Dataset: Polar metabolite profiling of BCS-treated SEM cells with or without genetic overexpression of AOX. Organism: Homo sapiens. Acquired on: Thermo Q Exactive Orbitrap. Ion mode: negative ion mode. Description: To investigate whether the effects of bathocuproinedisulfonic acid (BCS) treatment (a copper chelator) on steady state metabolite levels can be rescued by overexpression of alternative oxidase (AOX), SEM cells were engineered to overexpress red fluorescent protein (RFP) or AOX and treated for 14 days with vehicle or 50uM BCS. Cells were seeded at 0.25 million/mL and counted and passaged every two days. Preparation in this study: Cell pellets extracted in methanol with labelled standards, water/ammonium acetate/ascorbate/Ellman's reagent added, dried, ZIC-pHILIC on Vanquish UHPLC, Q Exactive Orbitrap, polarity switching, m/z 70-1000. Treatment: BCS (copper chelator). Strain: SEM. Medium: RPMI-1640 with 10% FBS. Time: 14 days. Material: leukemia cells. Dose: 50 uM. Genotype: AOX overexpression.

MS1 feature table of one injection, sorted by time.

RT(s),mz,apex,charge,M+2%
136,551.940,6.2e4,-,-
136,561.969,3.9e5,1,12
136,178.983,2.5e5,-,-
136,149.000,1.9e5,-,-
136,145.087,1.6e5,-,-
136,514.284,1.5e5,1,-
136,185.028,1.3e5,-,-
136,179.055,1.2e5,-,-
136,155.018,7.8e4,-,-
136,149.042,7.8e4,-,-
136,245.039,6.8e4,-,-
137,449.048,2.4e5,1,-
137,547.953,1.8e5,1,-
137,468.953,1.8e5,-,-
137,274.000,6.5e4,-,-
138,171.103,7.6e5,1,-
138,237.124,3.4e5,-,-
138,318.985,3.3e5,-,-
138,179.000,3.0e5,-,-
138,207.012,2.4e5,-,-
138,150.019,2.1e5,-,-
138,276.513,1.8e5,-,-
138,336.996,1.6e5,-,-
138,381.092,1.6e5,1,-
138,149.993,1.5e5,-,-
138,135.045,9.6e4,-,-
138,425.081,9.2e4,-,-
138,355.224,7.4e4,-,-
138,579.927,6.6e4,-,-
138,93.001,6.5e4,-,-
138,231.123,6.3e4,-,-
138,527.033,6.1e4,-,-
139,277.010,2.3e5,-,-
139,423.965,1.5e5,-,-
139,241.084,1.2e5,-,-
139,279.992,1.3e6,1,5
139,126.995,1.1e6,-,-
139,206.004,8.5e5,-,-
139,560.992,8.5e5,1,10
139,276.011,6.8e5,-,-
139,197.012,6.6e5,-,-
139,183.102,5.4e5,-,-
139,157.087,4.5e5,-,-
139,443.038,4.2e5,1,-
139,256.155,4.0e5,-,-
139,176.035,3.0e5,-,-
139,163.076,2.9e5,-,-
139,168.012,2.9e5,-,-
139,480.974,2.8e5,1,25
139,258.171,2.2e5,-,-
139,545.973,2.1e5,1,-
139,199.097,1.9e5,-,-
139,232.024,1.8e5,-,-
139,137.035,1.8e5,-,-
139,122.025,1.7e5,-,-
139,169.087,1.7e5,-,-
139,199.007,1.6e5,-,-
139,112.985,1.6e5,-,-
139,285.126,1.5e5,-,-
139,302.990,1.5e5,-,-
139,141.092,1.4e5,-,-
139,155.071,1.4e5,-,-
139,154.087,1.4e5,-,-
139,529.997,1.3e5,-,-
139,270.044,1.1e5,-,-
139,399.048,9.9e4,-,-
139,221.999,9.3e4,-,-
139,215.092,9.1e4,-,-
139,553.029,8.3e4,-,-
139,350.045,8.1e4,-,-
139,352.047,8.0e4,-,-
139,244.028,7.8e4,-,-
139,125.097,7.7e4,-,-
139,281.160,7.5e4,-,-
139,308.234,7.2e4,-,-
139,162.014,7.0e4,-,-
139,151.000,6.8e4,-,-
139,471.262,6.6e4,-,-
139,434.022,6.3e4,-,-
139,243.123,6.2e4,-,-
139,301.165,6.1e4,-,-
140,461.040,1.2e6,1,4
140,515.980,7.8e5,1,-
140,518.050,7.1e5,-,-
140,490.880,4.2e5,1,23
140,398.230,4.1e5,1,-
140,475.110,2.3e5,1,-
140,421.017,2.0e5,-,-
140,241.144,1.4e5,-,-
140,497.092,1.1e5,-,-
140,464.301,8.5e4,-,-
140,362.994,8.0e4,-,-
141,519.068,5.6e5,1,14
141,306.985,5.5e5,1,-
141,260.028,5.0e5,2,-
141,173.118,4.8e5,-,-
141,333.013,3.7e5,1,16
141,646.987,3.3e5,1,-
141,350.975,2.9e5,-,-
141,185.082,2.3e5,-,-
141,373.991,2.0e5,1,-
141,254.698,2.0e5,-,-
141,549.949,1.8e5,1,-
141,242.013,1.7e5,-,-
141,131.071,1.5e5,-,-
141,312.996,1.5e5,1,-
141,219.023,1.4e5,-,-
141,348.977,1.4e5,2,-
141,385.034,1.2e5,-,-
141,435.032,1.1e5,-,-
141,334.050,1.1e5,-,-
141,547.076,1.0e5,-,-
141,229.023,1.0e5,-,-
141,395.968,9.7e4,-,-
141,306.967,9.4e4,-,-
141,522.236,9.4e4,-,-
141,396.961,9.3e4,-,-
141,526.164,9.1e4,-,-
141,577.123,9.0e4,-,-
141,575.995,8.8e4,-,-
141,344.036,8.1e4,-,-
141,228.013,8.0e4,-,-
141,227.092,7.6e4,-,-
141,514.672,7.5e4,2,-
141,571.743,6.0e4,-,-
142,536.094,1.4e5,1,-
142,429.022,1.2e5,-,-
142,541.050,1.1e5,-,-
142,145.123,6.7e4,-,-
144,93.034,2.6e5,-,-
144,243.160,1.2e5,-,-
144,200.129,6.9e4,-,-
145,75.009,1.3e6,-,-
145,146.025,8.6e4,-,-
145,112.986,8.3e4,-,-
147,172.991,1.3e5,-,-
148,178.999,2.8e5,-,-
148,483.022,1.4e5,-,-
148,137.024,1.2e5,-,-
148,136.016,8.5e4,-,-
148,118.041,5.8e4,-,-
150,137.940,6.2e4,-,-
150,154.014,6.0e4,-,-
151,151.040,3.6e5,1,-
151,178.928,1.4e5,-,-
151,179.007,8.0e4,-,-
151,151.000,7.2e4,-,-
151,169.984,7.0e4,-,-
151,114.019,6.6e4,-,-
151,171.012,6.0e4,-,-
153,182.987,5.1e5,1,-
153,178.984,3.8e5,-,-
153,605.970,2.8e5,-,-
153,149.000,2.8e5,-,-
153,148.945,1.1e5,-,-
153,178.979,9.9e4,-,-
153,187.061,9.8e4,-,-
153,173.082,9.1e4,-,-
153,147.056,9.0e4,-,-
153,337.991,7.7e4,-,-
153,398.969,7.7e4,-,-
153,159.102,7.4e4,-,-
153,290.990,7.0e4,-,-
153,778.579,6.5e4,-,-
153,145.087,6.4e4,-,-
154,148.988,2.4e5,-,-
154,135.971,1.2e5,-,-
154,177.092,9.7e4,-,-
154,150.997,8.7e4,-,-
154,109.040,7.6e4,-,-
154,299.044,6.2e4,-,-
154,606.973,6.0e4,-,-
156,178.930,1.5e5,-,-
156,133.017,7.0e4,-,-
156,211.097,7.0e4,-,-
156,113.061,6.6e4,-,-
156,125.061,6.4e4,-,-
157,178.999,3.4e5,-,-
157,74.991,1.9e5,-,-
157,210.023,7.4e4,-,-
157,113.024,7.2e4,-,-
157,93.001,6.6e4,-,-
157,161.045,6.3e4,-,-
159,179.055,2.1e5,-,-
159,171.066,1.7e5,-,-
159,149.042,1.1e5,-,-
159,92.021,1.1e5,-,-
159,169.098,1.0e5,-,-
159,163.113,9.1e4,-,-
159,112.988,7.4e4,-,-
160,716.526,6.6e4,-,-
160,230.986,6.0e4,-,-
162,151.000,9.6e4,-,-
162,410.959,9.2e4,-,-
162,180.999,9.2e4,-,-
162,132.986,6.7e4,-,-
162,221.945,5.8e4,-,-
163,178.984,4.7e5,-,-
163,101.061,4.2e5,-,-
163,83.014,2.6e5,-,-
